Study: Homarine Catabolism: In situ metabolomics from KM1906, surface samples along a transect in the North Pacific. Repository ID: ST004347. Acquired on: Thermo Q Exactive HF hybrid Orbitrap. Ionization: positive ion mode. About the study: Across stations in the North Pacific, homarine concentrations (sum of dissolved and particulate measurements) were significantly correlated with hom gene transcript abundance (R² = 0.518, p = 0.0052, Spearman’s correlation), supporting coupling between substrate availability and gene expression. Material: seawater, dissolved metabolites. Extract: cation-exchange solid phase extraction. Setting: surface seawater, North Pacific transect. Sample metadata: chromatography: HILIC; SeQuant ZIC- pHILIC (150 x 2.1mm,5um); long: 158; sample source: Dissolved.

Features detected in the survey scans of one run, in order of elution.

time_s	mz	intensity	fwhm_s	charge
424	99.025	2.1e4	15	-
424	142.004	2.0e4	60	-
424	111.081	1.9e4	39	-
424	197.154	1.7e4	13	-
424	185.117	1.7e4	21	-
424	216.123	1.5e4	15	-
425	216.066	2.7e4	43	-
425	131.163	2.1e4	20	-
425	680.481	1.8e4	5	-
425	304.248	1.8e4	23	-
425	128.071	1.5e4	64	-
425	65.027	1.5e4	8	-
426	98.090	2.1e4	5	-
426	153.077	1.6e4	7	-
426	216.160	1.5e4	14	-
427	119.053	7.4e4	21	-
427	162.985	2.3e4	49	-
427	330.264	2.2e4	19	-
427	196.097	2.0e4	20	-
428	157.097	6.5e4	25	-
428	382.130	3.0e4	18	-
428	209.013	2.5e4	15	-
428	319.055	2.1e4	7	-
428	150.128	1.9e4	8	-
428	166.975	1.8e4	18	-
428	143.107	1.6e4	19	-
428	259.170	1.5e4	7	-
428	170.129	1.4e4	8	-
429	112.076	5.7e4	58	-
429	101.108	3.9e4	48	-
429	67.042	3.4e4	33	-
429	138.066	2.5e4	25	-
429	98.061	2.4e4	9	-
429	186.185	2.4e4	26	-
429	110.060	2.2e4	68	-
429	128.107	2.2e4	10	-
429	180.102	2.2e4	9	-
429	214.984	2.1e4	53	-
429	122.072	2.1e4	26	-
429	244.118	1.9e4	32	-
429	136.112	1.7e4	19	-
430	231.159	3.4e4	23	-
430	189.066	2.1e4	21	-
430	332.186	2.1e4	10	-
430	552.871	1.8e4	22	-
430	149.117	1.7e4	12	-
431	152.071	6.3e4	31	-
431	355.369	3.9e4	34	-
431	156.991	2.3e4	88	-
431	136.062	2.1e4	52	-
431	113.060	1.4e4	5	-
432	125.108	6.0e4	156	-
432	536.166	3.3e4	40	-
432	167.107	2.5e4	89	-
432	322.910	2.1e4	6	-
432	160.097	2.1e4	52	-
432	97.051	2.0e4	18	-
432	71.050	1.9e4	6	-
433	142.080	5.5e4	27	-
433	183.161	3.4e4	21	-
433	240.919	2.8e4	25	-
433	98.091	2.7e4	15	-
433	198.149	2.2e4	34	-
434	143.154	6.2e4	119	-
434	148.097	2.4e4	18	-
434	248.164	2.4e4	131	-
434	106.948	2.4e4	5	-
434	80.949	1.8e4	26	-
435	300.885	3.5e4	76	-
435	316.285	2.2e4	5	-
435	142.080	5.6e4	9	-
435	353.936	2.8e4	8	-
435	169.122	2.8e4	24	-
435	314.147	2.6e4	34	-
435	189.124	2.2e4	5	-
435	151.112	2.2e4	5	-
436	261.121	7.4e4	187	-
436	329.280	5.1e4	59	-
436	199.049	2.1e4	5	-
436	105.034	2.0e4	5	-
436	181.122	1.9e4	10	-
437	150.965	3.1e4	23	-
437	256.059	2.8e4	9	-
437	140.082	2.2e4	33	-
438	181.646	4.5e4	24	-
438	227.299	4.0e4	12	-
438	199.127	3.7e4	13	-
438	445.165	2.9e4	16	-
438	213.160	2.8e4	36	-
438	90.917	2.7e4	19	-
438	198.185	2.6e4	30	-
438	199.054	2.4e4	19	-
439	136.994	4.3e4	24	-
439	105.045	3.8e4	98	-
439	140.143	3.1e4	38	-
439	95.019	1.9e4	16	-
440	139.988	4.6e4	135	-
440	187.126	4.3e4	26	-
440	163.001	4.2e4	21	-
440	145.995	2.7e4	9	-
440	338.870	2.6e4	7	-
440	122.060	2.3e4	27	-
440	230.085	2.2e4	9	-
441	100.937	7.0e4	26	-
441	156.991	3.3e4	35	-
441	124.040	3.0e4	23	-
442	175.072	4.4e4	27	-
442	86.097	3.7e4	27	-
442	322.910	2.6e4	9	-
442	108.927	2.5e4	8	-
442	111.081	2.3e4	8	-
442	68.050	1.9e4	10	-
443	180.381	5.1e4	23	-
443	84.058	3.3e4	34	-
443	100.040	2.5e4	14	-
443	213.094	2.5e4	39	-
444	115.948	6.5e4	14	-
444	104.969	3.5e4	18	-
444	164.092	2.2e4	7	-
445	227.299	4.3e4	18	-
445	77.039	3.8e4	19	-
446	360.180	2.4e4	12	-
446	116.127	2.1e4	50	-
447	212.033	4.4e4	56	-
447	206.140	4.2e4	27	-
448	212.212	3.1e4	12	-
448	138.066	2.9e4	42	-
448	118.420	2.5e4	8	-
448	123.103	7.3e4	13	-
448	142.080	5.4e4	11	-
448	219.049	4.4e4	21	-
448	239.065	3.9e4	30	-
448	195.088	2.9e4	141	-
448	158.081	2.4e4	22	-
449	98.024	5.0e4	22	-
449	191.164	2.6e4	51	-
449	319.055	2.3e4	25	-
449	123.951	1.9e4	7	-
450	133.099	7.4e4	19	-
450	106.053	3.3e4	35	-
450	384.359	3.1e4	16	-
450	117.754	2.8e4	14	-
450	357.099	2.1e4	92	-
451	116.035	5.9e4	21	-
451	172.097	3.6e4	19	-
451	87.094	3.1e4	11	-
452	190.050	7.4e4	26	-
452	126.105	3.4e4	9	-
452	420.332	2.5e4	68	-
452	378.863	2.3e4	35	-
452	208.170	1.8e4	32	-
452	115.076	1.8e4	44	-
453	242.125	5.1e4	25	-
453	168.946	4.2e4	39	-
453	193.095	3.6e4	73	-
453	147.081	2.6e4	12	-
453	198.185	2.4e4	18	-
453	251.985	1.9e4	10	-
454	186.087	3.7e4	19	-
454	169.072	3.3e4	25	-
454	332.186	2.6e4	12	-
454	243.207	2.6e4	13	-
454	155.118	2.3e4	10	-
454	122.072	1.9e4	50	-
454	186.113	1.6e4	14	-
456	234.918	2.3e4	46	-
456	166.975	2.1e4	41	-
456	105.070	1.5e4	7	-
457	191.111	5.5e4	143	-
457	168.063	2.2e4	17	-
457	133.105	1.8e4	18	-
458	142.080	4.2e4	11	-
458	199.127	2.5e4	36	-
458	151.097	2.4e4	36	-
458	430.024	1.7e4	9	-
459	125.082	2.3e4	17	-
459	708.512	2.0e4	37	-
459	212.165	1.7e4	11	-
459	113.060	1.4e4	7	-
459	191.139	3.0e4	20	-
459	193.134	2.3e4	20	-
459	243.055	2.1e4	25	-
459	556.843	1.8e4	5	-
459	98.090	1.7e4	13	-
459	101.080	1.7e4	24	-
460	88.022	1.6e4	4	-
460	71.069	1.5e4	12	-
460	142.061	1.5e4	11	-
461	256.166	3.5e4	31	-
461	82.066	1.6e4	10	-
461	122.060	1.5e4	22	-
462	96.056	3.6e4	15	-
462	262.144	1.7e4	19	-
462	343.154	1.7e4	39	-
462	182.081	1.5e4	7	-
462	246.243	1.4e4	6	-
463	111.044	6.5e4	22	-
463	475.298	2.0e4	5	-
463	156.102	1.7e4	11	-
463	196.081	1.6e4	33	-
463	170.118	1.6e4	10	-
463	366.373	1.5e4	30	-
463	416.374	1.5e4	10	-
463	357.880	1.4e4	10	-
464	141.034	3.4e4	25	-
464	93.138	2.5e4	23	-
464	314.147	2.3e4	92	-
464	144.077	1.7e4	40	-
465	135.055	3.9e4	17	-
465	131.163	2.0e4	33	-
465	157.170	2.0e4	39	-
465	113.046	1.9e4	39	-
465	186.149	1.9e4	12	-
465	136.112	1.9e4	7	-
465	137.057	1.8e4	12	-
466	100.051	4.1e4	21	-
466	273.254	1.6e4	10	-
466	304.176	1.5e4	15	-
467	112.040	5.1e4	21	-
467	162.985	2.6e4	72	-
467	170.154	1.5e4	10	-
468	142.080	2.6e4	8	-
468	141.037	2.1e4	9	-
468	475.894	1.7e4	23	-
468	198.113	1.5e4	30	-
468	145.097	1.5e4	28	-
468	289.249	1.4e4	19	-
469	126.128	1.7e4	7	-
469	154.059	1.5e4	10	-
469	438.830	1.4e4	9	-
470	506.040	2.1e4	20	-
470	318.028	2.0e4	31	-
470	114.067	1.6e4	32	-
470	158.137	1.5e4	18	-
471	198.128	1.7e4	36	-
471	430.025	1.6e4	19	-
471	114.055	1.4e4	8	-
472	138.137	2.4e4	23	-
472	188.032	2.1e4	68	-
472	227.297	1.8e4	11	-
472	160.097	1.7e4	37	-
472	158.097	1.6e4	12	-
472	144.081	1.9e4	16	-
472	108.045	1.7e4	6	-
472	425.267	1.6e4	8	-
473	216.066	3.6e4	33	-
473	295.058	1.8e4	21	-
474	188.027	1.9e4	38	-
474	125.096	1.7e4	14	-
475	225.135	2.0e4	51	-
475	680.481	1.8e4	26	-
475	170.154	1.6e4	21	-
476	240.919	3.2e4	40	-
476	338.870	2.5e4	36	-
477	127.050	3.3e4	22	-
477	137.028	2.0e4	19	-
478	117.139	2.1e4	39	-
478	141.955	1.7e4	19	-
478	284.295	1.7e4	17	-
479	73.040	1.4e4	30	-
480	316.188	3.9e4	69	-
480	230.098	2.5e4	18	-
480	160.023	2.2e4	57	-
480	234.134	2.2e4	34	-
480	397.916	2.0e4	41	-
480	183.102	1.9e4	52	-
480	262.144	1.6e4	33	-
480	278.212	1.5e4	12	-
481	153.077	2.1e4	36	-
481	275.104	1.5e4	11	-
482	335.978	4.6e4	69	-
482	256.059	3.1e4	48	-
482	165.139	1.9e4	29	-
482	479.865	1.8e4	9	-
482	243.207	1.8e4	58	-
482	154.059	1.7e4	6	-
482	137.082	1.7e4	24	-
482	180.982	1.6e4	36	-
483	174.124	1.8e4	26	-
483	125.082	1.5e4	25	-
483	180.102	1.5e4	22	-
484	98.091	2.0e4	23	-
484	86.036	1.7e4	16	-
484	136.112	1.7e4	31	-
485	416.848	2.6e4	25	-
485	352.910	1.6e4	10	-
486	141.984	1.7e4	31	-
486	381.298	1.6e4	23	-
486	133.105	1.6e4	26	-
486	202.964	1.5e4	7	-
487	154.050	3.8e4	22	-
487	166.086	1.7e4	26	-
488	280.900	1.7e4	33	-
488	109.065	1.6e4	11	-
488	142.086	1.5e4	9	-
488	208.170	1.4e4	8	-
489	147.998	1.8e4	18	-
489	71.050	1.5e4	24	-
490	142.080	2.6e4	30	-
490	194.997	1.7e4	36	-
490	152.128	1.5e4	9	-
490	72.045	1.5e4	25	-
490	371.327	1.5e4	25	-
491	168.066	2.5e4	25	-
492	163.050	5.9e4	19	-
493	107.061	2.2e4	35	-
493	174.113	2.0e4	187	-
493	75.094	2.0e4	159	-
494	85.051	2.8e4	14	-
494	109.076	2.5e4	95	-
494	147.973	2.2e4	15	-
494	342.107	1.8e4	35	-
494	97.051	1.6e4	7	-
494	122.060	1.6e4	56	-
494	154.086	1.6e4	25	-
494	218.211	1.5e4	47	-
495	117.103	1.9e4	63	-
495	318.939	1.7e4	39	-
495	174.994	1.6e4	27	-
496	399.109	3.1e4	83	-
497	212.212	2.7e4	79	-
497	239.065	2.2e4	27	-
497	186.185	2.1e4	86	-
497	142.869	2.0e4	20	-
497	228.123	1.9e4	15	-
497	680.481	1.9e4	15	-
497	192.138	1.6e4	17	-
497	226.211	1.5e4	24	-
498	124.100	4.1e4	17	-
498	165.924	3.6e4	19	-
498	149.971	2.2e4	18	-
498	186.149	1.7e4	16	-
499	337.983	5.6e4	23	-
499	167.922	4.0e4	21	-
499	144.081	1.7e4	38	-
499	420.847	1.5e4	11	-
499	144.102	1.5e4	7	-
499	164.046	1.5e4	8	-
499	199.127	1.5e4	22	-
500	439.891	2.4e4	16	-
500	422.845	2.0e4	13	-
500	123.067	1.5e4	17	-
501	252.144	1.5e4	19	-
502	60.058	3.7e4	74	-
502	185.092	2.1e4	23	-
502	185.154	2.1e4	10	-
502	73.065	1.8e4	78	-
502	96.033	1.7e4	23	-
503	114.055	2.0e4	19	-
503	127.112	1.6e4	24	-
503	158.097	1.5e4	10	-
503	185.165	1.4e4	8	-
504	335.986	4.7e4	19	-
504	139.112	1.9e4	53	-
504	144.063	1.9e4	20	-
504	113.060	1.8e4	18	-
504	125.096	1.8e4	26	-
504	141.983	1.4e4	19	-
504	200.112	2.9e4	19	-
504	212.165	2.1e4	24	-
504	132.066	1.8e4	23	-
504	204.054	1.6e4	13	-
504	139.075	1.6e4	22	-
504	322.843	1.5e4	11	-
504	68.050	1.4e4	31	-
505	226.211	1.6e4	12	-
505	117.139	1.5e4	33	-
505	425.267	1.5e4	12	-
506	222.950	1.7e4	17	-
507	230.065	2.1e4	30	-
507	93.070	1.5e4	7	-
508	185.069	2.6e4	21	-
508	225.087	1.8e4	14	-
508	209.013	1.7e4	83	-
508	145.097	1.6e4	16	-
508	196.081	1.6e4	27	-
508	278.203	1.5e4	14	-
508	153.077	1.5e4	15	-
509	148.112	2.8e4	86	-
509	278.212	2.2e4	7	-
509	227.297	2.1e4	53	-
509	152.057	2.0e4	29	-
509	289.249	1.9e4	9	-
509	342.107	1.8e4	13	-
509	112.040	1.7e4	19	-
509	261.144	1.5e4	22	-
509	327.078	1.4e4	16	-
510	226.071	3.0e4	20	-
510	115.087	1.9e4	37	-
510	128.071	1.8e4	35	-
510	475.893	1.7e4	31	-
510	438.380	1.4e4	8	-
511	168.123	1.7e4	8	-
512	237.153	4.2e4	17	-
512	146.118	2.7e4	19	-
512	126.092	1.6e4	81	-
513	360.181	2.4e4	58	-
513	122.031	1.9e4	18	-
513	125.082	1.5e4	57	-
514	148.097	3.4e4	32	-
